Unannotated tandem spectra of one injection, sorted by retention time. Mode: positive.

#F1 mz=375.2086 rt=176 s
163.0715 669
165.0866 344
177.0869 283
195.0983 443
207.1002 374
235.1048 68
238.1007 75
239.1257 199
267.1294 999
279.1272 93
282.1263 110
283.1479 240
285.1411 205
311.1580 244
314.1517 206
343.1836 789
344.1845 174
361.1920 161

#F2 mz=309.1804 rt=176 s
103.0539 246
115.0595 238
120.0831 999
190.0989 227
204.8358 106
222.0250 126
250.1013 221
251.1327 180
262.1338 333
285.1792 213
286.8516 175

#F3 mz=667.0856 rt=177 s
265.9470 98
271.1560 103
334.9372 104
351.1504 88
383.0369 139
397.1917 174
411.9760 125
428.0865 95
435.9182 103
455.9893 79
457.1369 86
477.9777 196
540.0003 101
540.7726 79
554.9755 62
621.8267 91
622.0300 999
623.0331 136

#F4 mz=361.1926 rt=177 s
163.0734 999
177.0908 490
185.1127 240
195.1070 178
223.1022 444
224.1026 189
238.1196 272
239.1056 296
267.1272 353
285.1532 215
303.1361 148
331.2119 132
341.3256 189
352.1944 186

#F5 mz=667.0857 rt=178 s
228.1183 154
228.9083 99
289.9410 68
312.9175 128
337.1833 92
344.8817 120
420.8305 99
447.1181 97
455.9865 97
469.9873 128
502.1917 123
517.0974 143
540.0045 123
564.1945 73
620.7228 68
622.0245 999
623.0223 177
623.3104 66

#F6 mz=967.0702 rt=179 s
226.0950 34
229.9238 30
245.9463 36
259.9250 27
267.9855 31
319.9304 71
321.9292 81
391.8751 35
433.9406 40
451.9432 28
520.4819 56
565.9640 41
677.9659 45
769.9881 54
789.9816 107
922.0051 999
922.1553 30
923.0115 272

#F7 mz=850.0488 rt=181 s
339.9537 86
423.9207 80
432.8309 125
459.1997 101
533.7582 99
535.8835 125
557.1401 134
615.7407 213
644.1505 110
759.7979 149
760.8279 88
807.8892 82
808.0039 999
808.1578 84
808.9922 103
812.0157 112
814.1154 105
850.0493 347

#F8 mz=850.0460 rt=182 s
142.0498 211
242.9164 220
325.1859 138
539.1057 190
549.0045 141
555.9850 129
576.1153 157
590.9594 141
635.9691 131
648.7765 141
689.1320 195
709.1464 131
755.5834 300
780.7916 211
790.9615 174
792.3907 178
808.0035 999
808.9943 253

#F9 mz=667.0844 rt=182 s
221.9328 149
227.9270 96
264.0795 88
290.9192 117
324.0434 111
343.8779 199
365.1412 107
371.9562 83
380.9261 137
396.7704 126
454.4205 132
455.9821 144
459.8575 119
539.9974 114
582.0219 112
622.0362 999
650.4482 124
665.2300 179

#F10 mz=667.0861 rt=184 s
251.0820 156
269.9376 70
284.1909 64
332.9426 139
354.9398 152
413.9740 132
415.8288 152
415.9631 183
468.0195 110
540.0024 295
556.9574 75
621.9545 172
622.0336 999
623.0332 174
624.0488 110
625.4606 114
627.0634 66
664.8698 90

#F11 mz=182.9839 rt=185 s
97.9720 298
101.9469 264
125.0987 325
141.9603 743
146.9866 253
156.1165 236
156.1405 715
157.1409 229
159.9705 999
182.9808 164

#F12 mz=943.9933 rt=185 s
139.0716 109
190.0198 91
228.1251 125
277.0529 89
417.1878 106
471.0728 80
556.9581 70
584.1007 112
642.8983 95
695.0085 119
704.4212 76
774.0444 95
809.8832 72
840.6056 84
841.9955 87
887.9244 100
906.0630 76
943.9903 999

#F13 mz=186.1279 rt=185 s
114.9734 380
143.9704 98
163.1160 999
163.9405 337
181.1235 451

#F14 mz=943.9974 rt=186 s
354.1247 140
392.7536 166
451.7734 157
536.0607 104
548.7903 143
647.8671 180
661.0159 180
729.6406 123
739.6559 73
802.0640 95
820.8382 149
830.9327 194
889.4727 182
901.7415 98
906.8042 76
912.8134 104
935.5101 154
943.9880 999

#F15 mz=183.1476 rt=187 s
97.9709 203
113.9623 452
126.9856 181
141.9597 999
142.9563 149
143.9472 165
156.1380 276
157.1441 439
159.9706 761
166.9580 192
183.1471 809

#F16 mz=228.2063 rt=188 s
123.0793 547
156.1351 782
171.1002 631
183.1559 999
186.9561 791
209.9816 933
210.0454 707
210.8741 123

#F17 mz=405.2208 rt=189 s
120.0906 322
163.0956 248
177.0886 500
195.0969 259
206.0761 336
207.0995 625
239.1387 396
253.1575 218
267.1286 953
284.8557 232
286.1526 232
309.1791 191
311.1549 349
313.1692 287
314.1647 188
321.0560 202
343.1788 999
361.1922 207

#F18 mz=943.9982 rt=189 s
377.1201 999
414.9691 621
462.7222 810
476.7231 581
591.4539 472
638.0112 405
683.9783 959
769.1154 716
796.2339 878
811.1291 756
838.0075 189
863.7817 554
867.9590 257
882.0916 810
888.3215 432
894.0406 459
908.1454 540
926.1985 689

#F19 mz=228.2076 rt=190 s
90.9744 392
128.9507 298
183.1478 601
186.9579 999
200.9951 63

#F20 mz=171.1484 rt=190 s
89.0690 56
108.0438 69
130.0078 202
147.9490 102
171.1488 999

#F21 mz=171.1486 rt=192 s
89.0758 62
130.0088 125
153.0814 82
171.1469 999

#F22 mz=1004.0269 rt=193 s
228.1201 132
265.0994 123
443.9781 89
459.1688 116
508.1489 85
573.0509 96
663.8085 80
744.1170 94
758.9241 94
859.5643 98
868.8199 75
908.7834 75
942.4656 91
943.8964 167
943.9879 999
944.3333 125
945.0130 73
1000.1520 80

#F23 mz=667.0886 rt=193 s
275.1726 135
352.1944 139
364.0566 141
392.0557 187
393.9642 168
478.0000 172
494.3752 99
519.1416 135
524.9219 115
572.0292 90
572.1254 132
580.1429 99
612.2254 126
613.8982 88
622.0264 999
622.9788 128
623.0297 240
650.0188 112

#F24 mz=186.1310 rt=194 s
79.0112 225
95.0825 169
127.0825 325
127.1128 247
138.0349 225
140.0057 215
141.0804 350
145.1038 640
145.9554 284
163.1155 671
168.1036 509
181.1245 269
186.1295 999

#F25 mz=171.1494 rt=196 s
89.0703 509
89.1152 29
130.0062 999
158.1229 115
171.1472 142

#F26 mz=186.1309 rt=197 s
99.0787 318
144.0918 246
145.1052 195
146.1047 177
161.9691 202
163.0318 128
163.1121 751
168.1076 236
186.1285 999

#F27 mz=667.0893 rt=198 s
233.0406 69
288.9862 69
289.9411 48
293.1266 94
341.0739 78
349.9643 132
386.1765 72
395.0526 52
421.7616 66
455.9921 58
515.0251 69
519.2473 124
530.7986 74
540.0140 74
568.0729 89
588.1235 50
622.0253 999
623.0255 134

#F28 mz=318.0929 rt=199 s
167.0164 350
184.0510 319
187.0253 311
205.0501 235
216.0573 744
217.0639 220
226.0530 235
244.0624 156
246.0557 999
246.0957 300
258.0546 243
259.0478 49
264.0683 273
283.9040 350
287.1957 122

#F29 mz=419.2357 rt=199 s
140.9729 234
163.0703 238
173.1197 255
179.0744 300
192.1006 224
202.8755 206
225.8611 339
239.1250 999
258.0604 192
279.1329 388
281.1173 265
294.8049 286
327.1649 321
329.1672 524
349.9007 269
355.1852 251
358.1754 262
396.1625 206

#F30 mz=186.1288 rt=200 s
101.9417 176
106.9394 116
115.9666 113
126.0898 73
127.0933 297
143.9589 218
144.9247 190
145.1032 440
145.9277 115
146.1095 154
162.0046 139
163.1172 329
164.1182 71
167.1023 131
181.1277 137
182.0082 128
186.1254 999

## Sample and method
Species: Homo sapiens
Instrument: maXis
Dentition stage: Mixed
Material: saliva
Method: C18 reverse phase, ESI positive, maXis
Extract: methanol-water (4:1)
Clinical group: healthy, caries free
Dataset: Children Saliva
Accession: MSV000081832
